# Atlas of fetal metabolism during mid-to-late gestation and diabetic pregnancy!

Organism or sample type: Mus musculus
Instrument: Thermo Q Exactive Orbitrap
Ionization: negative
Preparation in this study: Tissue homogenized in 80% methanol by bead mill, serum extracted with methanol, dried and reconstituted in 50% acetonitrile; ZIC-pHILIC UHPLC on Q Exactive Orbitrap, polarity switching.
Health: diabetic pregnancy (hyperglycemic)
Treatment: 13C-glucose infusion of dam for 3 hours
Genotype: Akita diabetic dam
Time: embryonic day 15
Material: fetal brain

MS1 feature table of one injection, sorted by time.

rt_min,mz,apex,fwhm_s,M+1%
0.21,182.996,2.6e4,17,-
0.37,182.941,1.5e4,51,-
0.60,166.064,1.6e4,17,-
0.66,166.060,2.2e4,68,-
0.89,182.945,2.7e4,78,-
0.89,167.052,2.3e4,58,-
0.89,185.028,1.6e4,55,-
0.89,166.111,1.5e4,55,-
1.00,79.955,3.3e4,80,-
1.00,166.075,3.1e4,41,-
1.00,184.930,2.8e4,24,-
1.06,182.986,8.5e4,14,-
1.06,184.951,2.7e4,55,-
1.12,182.956,8.2e4,20,-
1.29,182.996,2.9e4,33,-
1.39,838.556,2.0e5,15,-
1.39,806.494,1.9e5,17,53
1.39,832.509,1.8e5,12,51
1.39,865.499,1.6e5,15,54
1.39,808.507,1.2e5,15,-
1.39,416.759,1.2e5,20,44
1.39,92.727,8.3e4,12,-
1.39,908.537,6.6e4,17,-
1.39,819.516,6.6e4,18,-
1.44,772.525,2.4e5,20,61
1.44,722.510,2.2e5,20,41
1.44,485.152,2.1e5,15,-
1.44,760.513,1.9e5,18,-
1.44,774.540,1.3e5,20,53
1.44,716.520,8.9e4,35,-
1.44,564.341,7.9e4,15,-
1.44,742.536,5.8e4,15,-
1.44,758.494,4.8e4,12,-
1.44,92.838,4.0e4,12,-
1.49,470.255,2.4e5,17,-
1.49,283.210,2.3e5,26,-
1.49,894.581,2.2e5,32,51
1.49,88.061,1.8e5,12,-
1.49,331.263,1.8e5,23,-
1.49,121.321,1.7e5,20,-
1.49,469.247,1.6e5,24,-
1.49,329.247,1.5e5,18,-
1.49,77.478,1.1e5,21,-
1.49,313.077,1.1e5,21,-
1.49,283.319,1.1e5,29,-
1.49,555.270,9.8e4,23,-
1.49,295.122,8.8e4,21,-
1.49,335.185,7.9e4,26,-
1.49,681.294,7.8e4,18,-
1.49,93.618,6.2e4,29,-
1.49,395.388,5.5e4,15,-
1.49,187.096,5.2e4,12,-
1.49,121.572,5.0e4,12,-
1.54,255.245,2.6e5,14,-
1.54,814.519,2.3e5,26,57
1.54,864.536,2.3e5,32,63
1.54,484.996,2.2e5,23,-
1.54,326.268,2.2e5,23,-
1.54,788.507,2.1e5,29,56
1.54,738.488,2.0e5,20,37
1.54,485.171,1.9e5,20,-
1.54,431.135,1.9e5,35,28
1.54,298.237,1.9e5,20,-
1.54,265.147,1.8e5,21,-
1.54,305.247,1.8e5,21,-
1.54,384.310,1.7e5,23,-
1.54,421.224,1.6e5,21,-
1.54,239.200,1.5e5,17,-
1.54,547.421,1.4e5,20,-
1.54,295.226,1.3e5,17,-
1.54,91.176,1.3e5,35,-
1.54,267.232,1.1e5,17,-
1.54,293.176,1.1e5,32,-
1.54,267.091,9.8e4,20,-
1.54,255.176,9.6e4,14,-
1.54,291.123,9.3e4,26,-
1.54,367.356,8.7e4,26,-
1.54,244.907,8.3e4,14,-
1.54,838.520,8.0e4,26,-
1.54,637.303,7.5e4,15,-
1.54,359.143,6.8e4,23,-
1.54,341.268,6.8e4,23,-
1.54,335.151,6.5e4,14,-
1.54,70.816,6.3e4,26,-
1.54,890.552,6.3e4,29,-
1.54,91.287,6.2e4,14,-
1.54,77.477,6.1e4,17,-
1.54,341.178,5.3e4,14,-
1.54,804.573,5.2e4,32,-
1.58,329.268,2.3e5,26,-
1.58,299.258,2.3e5,17,-
1.58,283.314,2.1e5,26,-
1.58,225.185,2.0e5,15,-
1.58,248.079,1.8e5,15,-
1.58,145.049,1.8e5,23,-
1.58,281.319,1.7e5,20,-
1.58,280.238,1.7e5,23,-
1.58,401.289,1.6e5,23,-
1.58,283.227,1.3e5,12,-
1.58,249.184,1.3e5,17,-
1.58,182.991,1.2e5,58,-
1.58,483.272,1.1e5,26,-
1.58,278.299,1.0e5,15,-
1.58,285.221,9.8e4,20,-
1.58,90.952,9.1e4,26,-
1.58,322.237,9.0e4,20,-
1.58,356.279,8.2e4,26,-
1.58,88.172,8.1e4,20,-
1.58,239.164,7.7e4,15,-
1.58,277.216,7.5e4,11,-
1.58,371.278,7.5e4,23,-
1.58,87.837,6.9e4,29,-
1.58,362.235,6.7e4,26,-
1.58,327.162,6.1e4,14,-
1.58,173.080,6.0e4,63,-
1.58,806.586,5.1e4,29,-
1.58,84.946,5.0e4,20,-
1.58,345.128,4.6e4,21,-
1.58,85.170,4.2e4,32,-
1.63,70.066,2.5e5,23,-
1.63,267.195,2.5e5,15,-
1.63,239.058,2.4e5,26,-
1.63,183.137,2.0e5,15,-
1.63,269.138,2.0e5,18,-
1.63,340.247,1.7e5,23,-
1.63,265.107,1.6e5,20,-
1.63,197.153,1.6e5,12,-
1.63,255.343,1.2e5,29,-
1.63,243.195,1.2e5,12,-
1.63,313.237,1.2e5,17,-
1.63,270.207,1.2e5,20,-
1.63,227.294,1.1e5,17,-
1.63,400.305,1.0e5,26,-
1.63,182.896,1.0e5,78,-
1.63,341.279,9.9e4,32,-
1.63,403.187,9.6e4,18,-
1.63,283.191,8.9e4,17,-
1.63,251.200,8.7e4,15,-
1.63,227.225,5.8e4,26,-
1.63,315.253,4.8e4,12,-
1.63,390.266,4.7e4,18,-
1.63,91.063,3.8e4,21,-
1.68,401.158,2.2e5,20,32
1.68,478.291,2.1e5,20,-
1.68,385.164,1.9e5,20,-
1.68,211.132,1.9e5,18,-
1.68,226.216,1.7e5,20,-
1.68,198.185,1.5e5,18,-
1.68,412.187,1.5e5,23,-
1.68,524.296,1.4e5,23,-
1.68,308.222,1.4e5,20,-
1.68,199.133,1.2e5,27,-
1.68,213.148,1.2e5,18,-
1.68,285.205,1.2e5,23,-
1.68,323.269,1.1e5,18,-
1.68,619.286,1.1e5,23,-
1.68,253.143,1.0e5,18,-
1.68,568.265,1.0e5,18,-
1.68,720.894,1.0e5,33,108
1.68,244.136,9.7e4,15,-
1.68,339.227,9.3e4,20,-
1.68,599.316,9.3e4,26,-
1.68,278.199,7.6e4,20,-
1.68,223.027,6.4e4,26,-
1.68,307.274,6.0e4,18,-
1.68,528.307,6.0e4,18,-
1.68,210.148,5.5e4,15,-
1.68,373.258,5.4e4,20,-
1.68,184.986,3.7e4,146,-
1.73,500.275,2.4e5,23,38
1.73,185.117,1.9e5,21,-
1.73,436.281,1.8e5,18,-
1.73,182.936,1.3e5,58,-
1.73,604.323,1.1e5,27,46
1.73,580.322,1.1e5,24,-
1.73,301.200,7.6e4,20,-
1.73,255.271,7.5e4,18,-
1.73,299.221,6.2e4,18,-
1.73,450.261,5.0e4,12,-
1.73,332.234,4.9e4,15,-
1.73,337.329,4.7e4,12,-
1.78,554.306,2.3e5,18,29
1.78,280.142,2.3e5,26,-
1.78,480.307,2.2e5,26,-
1.78,141.090,2.0e5,15,-
1.78,326.232,1.3e5,21,-
1.78,796.554,1.2e5,38,-
1.78,280.195,9.7e4,26,-
1.78,343.189,8.8e4,14,-
1.78,241.143,7.4e4,27,-
1.78,201.123,7.4e4,11,-
1.78,182.898,6.8e4,68,-
1.78,201.148,6.7e4,21,-
1.78,714.504,6.4e4,14,-
1.78,540.328,5.9e4,14,-
1.83,170.117,2.4e5,29,-
1.83,232.067,2.0e5,12,-
1.83,242.175,1.7e5,11,-
1.83,409.234,1.6e5,21,-
1.83,173.117,1.6e5,24,-
1.83,243.159,1.5e5,21,-
1.83,187.132,1.2e5,27,-
1.83,280.325,1.2e5,35,-
1.83,465.142,9.9e4,15,-
1.83,200.091,8.7e4,12,-
1.83,482.251,8.5e4,27,-
1.83,257.138,7.4e4,18,-
1.83,229.143,4.6e4,18,-
1.83,776.544,4.1e4,18,-
1.88,528.291,1.8e5,21,-
1.88,253.070,7.4e4,12,-
1.88,213.112,6.9e4,21,-
1.88,344.242,6.0e4,12,-
1.88,435.250,5.5e4,14,-
1.88,203.127,4.3e4,18,-
1.88,151.038,3.4e4,31,-
1.92,227.175,2.3e5,15,-
1.92,188.037,1.9e5,9,-
1.92,218.048,1.6e5,12,-
1.92,164.976,1.4e5,12,-
1.92,127.075,1.2e5,12,-
1.92,917.474,1.0e5,21,103
1.92,259.154,6.9e4,12,-
1.92,182.969,6.1e4,72,-
1.92,186.075,5.4e4,12,-
1.92,175.096,5.0e4,12,-
1.92,197.080,3.9e4,15,-
1.92,182.979,3.7e4,38,-
1.92,285.133,3.4e4,15,-
1.98,183.101,2.2e5,15,-
1.98,201.112,1.6e5,15,-
1.98,200.128,1.4e5,15,-
1.98,903.459,1.3e5,15,75
1.98,187.096,1.3e5,12,-
1.98,185.080,1.2e5,18,-
1.98,172.133,1.2e5,9,-
1.98,213.159,1.1e5,12,-
1.98,207.010,1.1e5,9,-
1.98,145.085,1.1e5,15,-
1.98,143.070,1.1e5,49,-
1.98,189.112,1.0e5,12,-
1.98,257.174,1.0e5,24,-
1.98,169.085,9.6e4,15,-
1.98,215.091,8.4e4,31,-
1.98,211.096,8.1e4,15,-
1.98,233.101,8.0e4,15,-
1.98,163.015,7.9e4,9,-
1.98,152.070,7.4e4,24,-
1.98,201.075,6.0e4,76,-
1.98,287.148,5.8e4,19,-
1.98,229.107,5.7e4,15,-
1.98,241.107,5.1e4,15,-
1.98,203.091,5.1e4,51,-
1.98,227.091,4.6e4,31,-
1.98,184.096,4.4e4,18,-
2.03,220.063,2.5e5,19,-
2.03,165.054,1.1e5,25,-
2.03,299.112,9.1e4,16,-
2.03,273.090,7.6e4,22,-
2.03,390.107,6.8e4,9,-
2.03,157.049,6.7e4,137,-
2.03,216.122,5.8e4,22,-
2.03,226.107,5.5e4,18,-
2.08,185.128,1.4e5,22,-
2.08,169.013,1.1e5,22,-
2.08,182.937,9.2e4,32,-
2.08,140.070,8.7e4,56,-
2.08,184.060,8.0e4,60,-
2.08,97.028,4.5e4,25,-
2.08,159.028,3.9e4,19,-
2.08,173.044,3.3e4,86,-
2.13,118.049,5.0e4,70,-
2.13,194.048,4.3e4,35,-
2.13,182.929,3.6e4,73,-
2.13,171.010,2.6e4,16,-
2.13,164.034,2.5e4,44,-
2.13,166.110,2.3e4,51,-
2.19,179.010,2.1e5,22,-
2.19,242.006,6.2e4,12,-
2.19,178.016,5.2e4,25,-
2.19,206.021,4.4e4,16,-
2.19,139.005,4.1e4,95,-
2.19,178.049,3.9e4,38,-
2.19,665.298,3.3e4,19,-
2.19,231.134,3.0e4,44,-
2.19,103.075,2.6e4,19,-
2.19,876.517,1.6e4,35,-
2.19,231.086,1.5e4,38,-
2.24,91.020,1.3e5,29,-
2.24,158.080,8.3e4,54,-
2.24,149.026,8.0e4,35,-
2.24,253.085,3.5e4,263,-
2.24,189.075,2.5e4,96,-
2.24,171.112,2.4e4,32,-
2.24,126.000,2.4e4,32,-
2.24,187.115,2.2e4,41,-
2.29,121.036,5.7e4,22,-
2.29,121.021,3.5e4,28,-
2.34,296.081,9.5e4,35,-
2.34,232.118,6.2e4,51,-
2.34,77.038,5.1e4,32,-
2.34,206.138,3.6e4,28,-
2.40,120.993,1.2e5,25,-
2.40,121.023,1.2e5,38,-
2.40,121.037,5.7e4,10,-
2.40,172.060,5.1e4,57,-
2.40,127.050,2.9e4,44,-
2.40,128.070,2.4e4,35,-
2.40,174.021,1.5e4,32,-
2.40,156.942,1.3e4,67,-
2.45,121.012,1.8e5,41,7
2.45,188.985,1.1e5,16,-
2.45,121.017,4.7e4,22,-
2.45,121.010,4.5e4,35,-
2.45,146.026,4.5e4,41,-
2.45,184.951,2.9e4,35,-
2.45,727.369,2.2e4,16,-
2.45,418.127,1.6e4,22,-
2.50,241.082,2.2e5,32,14
2.50,242.981,1.6e5,42,-
2.50,121.024,1.2e5,35,-
2.50,130.929,1.1e5,29,-
2.50,123.900,7.8e4,32,-
2.50,304.077,7.2e4,32,-
2.50,114.935,6.9e4,32,-
2.50,121.019,5.2e4,28,-
2.50,411.186,4.7e4,29,-
2.50,277.058,4.2e4,29,-
2.50,132.866,4.1e4,32,-
2.50,121.046,3.9e4,32,-
2.50,116.933,3.2e4,29,-
2.50,125.898,2.7e4,26,-
2.50,88.002,1.4e4,96,-
2.56,121.039,2.5e5,29,7
2.56,121.014,1.7e5,13,8
2.56,121.044,1.2e5,13,-
2.56,105.934,5.5e4,42,-
2.56,132.928,4.3e4,29,-
2.56,125.898,2.9e4,25,-
2.56,323.087,2.5e4,42,-
2.56,134.863,2.5e4,22,-
2.56,285.071,1.7e4,22,-
2.56,307.165,1.3e4,32,-
2.56,206.011,1.3e4,16,-
2.61,174.076,4.1e4,60,-
2.61,107.932,2.3e4,32,-
2.61,126.054,2.1e4,60,-
2.61,699.001,1.7e4,19,-
2.61,127.013,1.4e4,77,-
2.61,261.148,1.2e4,19,-
2.66,197.021,1.5e5,35,-
2.66,217.107,5.0e4,54,-
2.66,436.101,3.4e4,25,-
2.66,290.028,3.3e4,86,-
2.66,211.036,2.2e4,32,-
2.66,343.062,2.1e4,64,-
2.66,210.006,1.7e4,25,-
2.71,151.049,2.3e5,25,7
2.71,206.045,1.2e5,144,-
2.71,272.017,2.8e4,73,-
2.71,192.032,2.7e4,42,-
2.71,355.096,2.4e4,73,-
2.71,228.930,1.9e4,67,-
2.71,266.009,1.7e4,73,-
2.71,175.060,1.7e4,77,-
2.71,215.993,1.6e4,19,-
2.71,421.166,1.5e4,96,-
2.71,174.953,1.2e4,48,-
2.77,228.050,2.0e5,32,16
2.77,188.055,1.6e5,67,13
2.77,177.021,1.5e5,32,-
2.77,250.035,1.1e5,147,-
2.77,361.044,3.5e4,54,-
2.77,184.934,3.1e4,19,-
2.77,191.065,2.3e4,54,-
2.77,212.022,2.3e4,32,-
2.77,204.912,2.2e4,76,-
2.77,188.001,2.0e4,16,-
2.77,277.118,1.9e4,54,-
2.77,161.080,1.6e4,29,-
2.77,232.923,1.6e4,45,-
2.77,226.952,1.4e4,83,-
2.77,129.999,1.2e4,26,-
2.82,243.134,5.0e4,121,-
2.82,231.060,3.3e4,32,-
2.82,199.017,2.8e4,26,-
2.82,145.024,2.3e4,38,-
2.82,187.107,2.2e4,77,-
2.82,138.054,1.9e4,45,-
2.82,173.956,1.6e4,51,-
2.82,160.948,1.4e4,102,-
2.82,224.091,1.2e4,13,-
2.87,122.966,7.5e4,150,-
2.87,113.034,7.0e4,29,-
2.87,155.070,2.4e4,35,-
2.87,312.010,2.4e4,73,-
2.93,218.999,5.5e4,35,-
2.93,217.118,4.3e4,45,-
2.93,99.007,3.9e4,64,-
2.93,140.976,2.8e4,128,-
